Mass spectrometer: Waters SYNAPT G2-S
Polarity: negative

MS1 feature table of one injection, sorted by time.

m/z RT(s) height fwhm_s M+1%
334.097 131 1.4e3 3 -
125.024 131 1.0e3 7 -
378.158 131 1.0e3 7 -
304.086 131 3.2e2 10 -
463.088 132 2.3e3 5 -
222.078 132 2.1e3 5 -
231.033 132 1.8e3 4 -
218.997 132 1.7e3 5 -
188.093 132 1.5e3 5 -
590.167 132 1.2e3 5 -
245.319 132 7.1e2 14 -
1039.100 132 6.8e2 5 -
107.050 132 4.0e2 14 -
695.128 134 2.4e3 4 -
754.078 134 2.0e3 7 -
193.035 134 1.9e3 4 -
249.012 134 1.7e3 12 -
363.166 134 1.6e3 7 -
307.086 134 1.5e3 5 -
245.424 134 1.5e3 9 -
245.531 134 1.4e3 5 -
245.482 134 1.3e3 11 -
245.576 134 1.2e3 9 -
633.152 134 1.2e3 6 -
245.589 134 1.1e3 9 -
245.354 134 8.6e2 5 -
106.042 134 6.5e2 11 -
1064.169 134 6.4e2 7 -
588.013 134 6.3e2 5 -
245.278 134 6.1e2 16 -
116.035 134 4.6e2 5 -
262.076 134 4.3e2 7 -
759.031 134 4.1e2 10 -
270.008 134 3.9e2 5 -
189.385 134 2.3e2 5 -
411.075 135 1.8e3 7 23
389.182 135 1.8e3 5 -
771.106 135 1.7e3 7 36
245.537 135 1.6e3 5 -
1060.168 135 1.4e3 5 -
1036.153 135 1.4e3 5 53
245.557 135 1.4e3 6 -
245.490 135 1.4e3 10 -
245.500 135 1.3e3 8 -
1017.125 135 1.1e3 7 55
245.331 135 1.1e3 10 -
129.055 135 1.1e3 5 -
623.165 135 7.4e2 9 -
279.102 135 6.6e2 7 -
516.016 135 5.1e2 19 -
299.076 135 5.0e2 7 -
1020.131 135 4.9e2 8 -
544.950 135 4.7e2 17 -
201.022 135 4.5e2 25 -
1048.162 135 4.3e2 8 -
851.063 135 4.2e2 8 -
776.060 135 4.2e2 7 -
450.024 135 2.6e2 8 -
245.509 136 2.1e3 8 -
245.383 136 1.3e3 9 -
648.197 136 1.2e3 4 -
855.165 136 6.4e2 8 68
1039.115 136 6.4e2 5 -
494.040 136 5.9e2 9 -
245.153 136 4.6e2 7 -
781.020 136 2.9e2 5 -
210.077 137 3.2e3 6 -
445.078 137 2.0e3 7 -
691.099 137 1.1e3 8 -
137.060 137 1.1e3 11 -
245.261 137 6.6e2 14 -
152.043 137 5.9e2 7 -
191.985 137 5.3e2 8 -
245.250 137 3.8e2 7 -
304.049 137 3.0e2 11 -
662.183 137 2.9e2 9 -
415.161 138 1.7e3 4 -
669.164 138 1.7e3 5 -
228.124 138 1.6e3 7 -
245.429 138 1.1e3 14 -
227.128 138 9.8e2 8 -
477.018 138 6.6e2 10 -
306.072 138 6.6e2 6 -
273.091 139 3.1e3 4 -
498.998 139 9.4e2 8 -
663.198 139 7.3e2 8 -
245.289 139 7.1e2 11 -
245.267 139 6.5e2 8 56
189.391 139 2.5e2 4 -
283.061 140 2.4e3 3 -
647.202 140 9.5e2 6 32
376.143 140 8.4e2 6 -
245.544 140 8.3e2 8 -
672.101 140 7.6e2 4 -
403.160 140 7.2e2 5 -
405.214 140 6.2e2 6 -
321.155 140 5.8e2 8 -
252.091 140 5.3e2 11 -
310.953 140 3.6e2 5 -
464.995 140 3.2e2 40 -
538.070 140 2.8e2 13 -
349.059 141 1.7e3 3 -
763.121 141 1.6e3 6 -
382.057 141 1.2e3 10 -
449.109 141 1.0e3 7 -
201.112 141 8.2e2 4 -
330.066 141 8.1e2 3 -
593.153 141 6.8e2 13 -
609.145 141 6.4e2 7 -
263.023 141 5.2e2 6 -
375.166 141 4.9e2 10 -
721.070 141 3.9e2 30 -
171.066 141 3.7e2 8 -
207.066 141 2.1e2 14 -
314.100 142 1.5e3 7 -
245.533 142 1.1e3 14 -
153.019 142 8.9e2 5 -
370.068 142 6.0e2 4 -
257.049 142 2.5e2 9 -
231.992 143 2.1e3 9 -
300.018 143 2.0e3 27 -
365.181 143 1.0e3 9 -
351.131 143 5.4e2 6 -
263.003 143 5.4e2 15 -
419.193 143 4.8e2 8 -
152.035 143 4.5e2 8 -
307.085 143 3.9e2 7 -
646.179 143 3.8e2 8 -
595.130 145 1.9e3 6 29
841.150 145 1.4e3 8 -
245.555 145 9.3e2 8 -
306.101 145 8.5e2 18 -
245.245 145 5.9e2 10 -
113.061 145 5.2e2 6 -
162.023 145 4.6e2 12 -
161.043 145 2.8e2 17 -
347.135 146 3.0e3 9 15
213.077 146 2.0e3 3 -
661.180 146 1.8e3 4 -
415.161 146 1.7e3 6 -
361.113 146 7.5e2 7 -
245.402 146 5.0e2 9 -
841.160 146 4.4e2 7 -
359.135 146 3.7e2 11 -
461.072 146 3.0e2 13 -
570.038 146 2.2e2 8 -
236.059 147 2.7e3 9 -
212.093 147 2.5e3 3 -
565.121 147 1.5e3 6 -
811.140 147 1.4e3 4 -
482.002 147 1.1e3 9 -
291.959 147 8.1e2 20 -
475.050 147 4.6e2 17 -
534.993 147 4.3e2 7 -
1036.146 147 4.1e2 11 -
707.092 147 3.6e2 12 -
738.099 147 3.5e2 11 -
537.095 147 3.2e2 9 -
497.974 147 3.0e2 8 -
150.055 147 2.4e2 9 -
295.130 148 1.5e3 4 -
259.028 148 1.2e3 5 -
1001.138 148 8.5e2 4 76
248.021 148 7.8e2 6 -
333.155 148 7.2e2 10 -
741.988 148 5.5e2 14 -
781.018 148 4.4e2 8 -
389.145 148 3.7e2 10 -
984.120 148 3.4e2 28 -
287.150 148 3.3e2 9 -
867.139 148 2.4e2 12 -
170.082 149 3.1e3 5 -
243.124 149 2.7e3 4 -
458.022 149 1.7e3 19 25
336.073 149 1.5e3 3 -
543.099 149 1.1e3 4 -
157.086 149 1.0e3 5 -
275.004 149 6.7e2 13 -
245.439 149 5.6e2 14 -
328.965 149 4.1e2 14 -
429.214 149 3.1e2 5 -
136.049 149 2.4e2 13 -
378.064 149 2.1e2 10 -
353.035 149 1.9e2 13 -
193.035 150 3.0e3 4 -
240.124 150 2.3e3 4 -
113.024 150 2.0e3 5 -
405.213 150 1.3e3 4 -
660.108 150 8.7e2 5 -
308.117 150 8.6e2 9 -
279.018 150 5.5e2 8 -
291.018 150 4.6e2 8 -
695.125 150 4.2e2 7 -
241.000 150 4.2e2 10 -
271.060 150 2.9e2 5 -
494.037 150 2.8e2 9 -
350.002 150 2.7e2 20 -
123.044 150 2.4e2 14 -
239.092 151 3.0e3 4 -
293.016 151 2.6e3 8 16
229.144 151 2.4e3 3 -
699.101 151 1.9e3 4 32
144.045 151 7.8e2 7 -
252.087 151 6.8e2 6 -
134.037 151 6.6e2 8 -
245.389 151 4.5e2 12 -
232.000 151 4.4e2 12 -
511.055 151 3.9e2 12 -
245.494 152 1.1e3 8 -
245.476 152 9.7e2 4 -
244.992 152 8.3e2 29 -
446.994 152 7.6e2 15 -
345.040 152 6.3e2 11 -
318.102 152 5.4e2 14 -
155.107 152 4.8e2 8 -
245.316 152 3.9e2 8 -
459.030 152 3.1e2 14 -
147.045 152 2.6e2 21 -
403.198 153 3.1e3 5 -
347.135 153 1.7e3 6 -
242.012 153 8.2e2 28 -
535.109 153 7.2e2 6 -
164.072 153 6.0e2 5 -
377.181 153 5.9e2 5 -
178.027 153 3.5e2 18 -
590.286 153 3.5e2 21 -
748.007 153 3.0e2 37 -
179.035 154 1.6e3 13 -
203.002 154 1.2e3 10 -
241.108 154 1.1e3 5 -
595.132 154 9.2e2 7 -
541.010 154 4.4e2 14 -
510.995 154 4.2e2 8 -
245.287 154 3.0e2 24 -
483.004 154 2.8e2 9 -
218.977 154 2.7e2 12 -
187.037 154 2.0e2 9 -
317.124 156 1.0e3 10 -
440.994 156 9.4e2 8 -
245.465 156 9.0e2 9 -
292.122 156 8.3e2 7 -
1003.143 156 3.8e2 29 -
271.156 156 2.8e2 9 -
781.131 156 2.8e2 10 -
537.006 156 2.8e2 6 -
484.984 156 2.4e2 8 -
665.232 157 3.1e3 3 -
253.036 157 2.8e3 5 -
631.219 157 2.0e3 3 -
130.998 157 1.1e3 3 -
1034.160 157 8.6e2 6 -
349.151 157 7.0e2 8 -
103.003 157 6.7e2 9 -
498.997 157 3.7e2 9 -
915.224 157 2.7e2 13 -
245.624 157 2.3e2 11 -
253.051 158 1.3e3 3 -
498.202 158 9.1e2 3 -
609.148 158 8.5e2 8 -
137.024 158 7.5e2 13 -
245.594 158 4.9e2 8 -
245.399 158 4.3e2 12 -
399.166 159 1.9e3 5 -
244.000 159 1.8e3 29 -
107.050 159 8.3e2 4 -
245.368 159 5.8e2 8 -
431.191 159 4.7e2 13 -
245.230 159 4.2e2 5 -
1017.129 159 3.9e2 5 -
776.063 159 3.4e2 6 -
289.005 159 3.0e2 4 -
346.952 159 2.7e2 17 -
245.617 159 2.7e2 4 -
245.606 159 2.0e2 14 -
363.130 160 2.3e3 6 -
397.151 160 1.5e3 5 -
405.214 160 1.5e3 4 -
378.159 160 9.9e2 4 -
449.023 160 9.6e2 21 -
440.064 160 9.0e2 4 -
645.185 160 6.3e2 8 -
187.098 160 5.4e2 10 -
836.303 160 3.8e2 14 -
1064.169 160 3.5e2 9 -
776.001 160 2.6e2 15 -
669.200 160 2.4e2 15 -
1045.171 160 2.1e2 8 -
215.092 161 2.4e3 4 -
325.093 161 2.3e3 4 -
1034.152 161 1.7e3 10 45
171.103 161 1.6e3 4 -
241.109 161 1.4e3 4 -
333.155 161 1.3e3 4 -
662.214 161 1.2e3 6 30
775.003 161 1.0e3 11 33
529.990 161 9.9e2 37 -
245.553 161 7.1e2 25 -
273.172 161 7.0e2 5 -
522.075 161 6.0e2 18 -
1039.109 161 6.0e2 11 -
245.584 161 5.7e2 16 -
245.564 161 5.6e2 14 -
544.950 161 4.2e2 15 -
738.099 161 2.9e2 5 -
871.164 161 2.8e2 15 -
1060.170 161 2.6e2 6 -
369.066 161 2.1e2 9 -
347.135 162 3.1e3 5 -
227.129 162 3.0e3 5 -
536.092 162 1.0e3 19 26
289.039 162 9.9e2 9 -
754.077 162 7.7e2 11 32
927.155 162 4.9e2 8 -
510.058 162 4.5e2 7 -
245.601 162 3.5e2 8 -
681.127 162 3.4e2 8 64
261.044 162 2.4e2 12 -
264.981 162 2.2e2 6 -
1031.160 162 2.1e2 5 -
371.136 163 1.3e3 4 -
747.127 163 9.8e2 7 -
511.000 163 7.2e2 17 -
1001.141 163 6.7e2 12 -
534.998 163 6.3e2 33 -
245.576 163 6.1e2 6 -
796.987 163 5.7e2 9 -
550.965 163 4.6e2 12 -
245.294 163 4.2e2 8 -
231.123 163 4.0e2 4 -
552.090 163 3.6e2 8 -
245.101 163 3.1e2 14 -
799.141 163 3.1e2 8 -
489.017 163 2.9e2 14 -
113.024 164 2.1e3 5 -
626.084 164 1.5e3 13 34
306.139 164 1.5e3 5 -
385.113 164 7.2e2 3 -
245.519 164 6.8e2 15 -
245.377 164 6.2e2 11 -
781.017 164 5.9e2 16 43
245.429 164 5.8e2 24 -
759.032 164 4.7e2 10 -
911.192 164 4.5e2 5 -
245.226 164 4.4e2 7 -
337.040 164 3.4e2 15 -
162.023 164 3.1e2 7 -
777.002 164 2.7e2 12 -
395.029 164 2.2e2 21 -
456.976 164 2.0e2 14 -
334.133 165 2.1e3 5 -
734.181 165 1.4e3 6 -
245.444 165 6.2e2 9 -
245.468 165 6.1e2 17 -
179.882 165 4.6e2 16 -
245.054 165 4.4e2 22 -
245.614 165 4.2e2 8 -
197.082 165 2.4e2 12 -
284.969 165 2.4e2 10 -
204.031 165 2.3e2 11 -
701.170 165 2.2e2 9 -
244.975 165 2.1e2 10 -
411.076 167 1.2e3 14 -
307.140 167 9.3e2 5 -
530.985 167 9.2e2 20 -
367.013 167 6.1e2 18 -
665.178 167 5.1e2 10 -
215.128 167 4.6e2 8 -
287.056 167 4.1e2 19 -
245.332 167 3.6e2 7 -
648.070 167 2.6e2 12 -
359.135 168 1.7e3 7 -
291.960 168 8.5e2 14 -
378.161 168 7.8e2 5 -
495.982 168 6.4e2 19 -
496.984 168 4.6e2 8 -
228.125 168 4.3e2 6 -
405.177 168 4.1e2 10 -
245.298 168 4.1e2 13 -
645.188 168 3.1e2 10 -
245.647 168 3.0e2 13 -
615.139 168 2.9e2 4 -
245.179 168 2.7e2 7 -
399.166 169 2.9e3 4 -
535.184 169 1.7e3 3 21
195.066 169 8.2e2 6 -
320.118 169 5.9e2 15 -
399.040 169 4.0e2 14 -
781.207 169 4.0e2 7 -
245.335 169 3.9e2 19 -
285.136 169 2.5e2 10 -
460.024 169 2.3e2 11 -
681.132 169 2.2e2 5 -
269.140 169 1.9e2 7 -
620.157 170 2.8e3 3 -
380.176 170 2.4e3 5 -
644.110 170 2.3e3 4 -
699.102 170 2.0e3 4 38
453.081 170 1.9e3 4 -
255.066 170 1.2e3 3 -
882.224 170 9.6e2 4 -
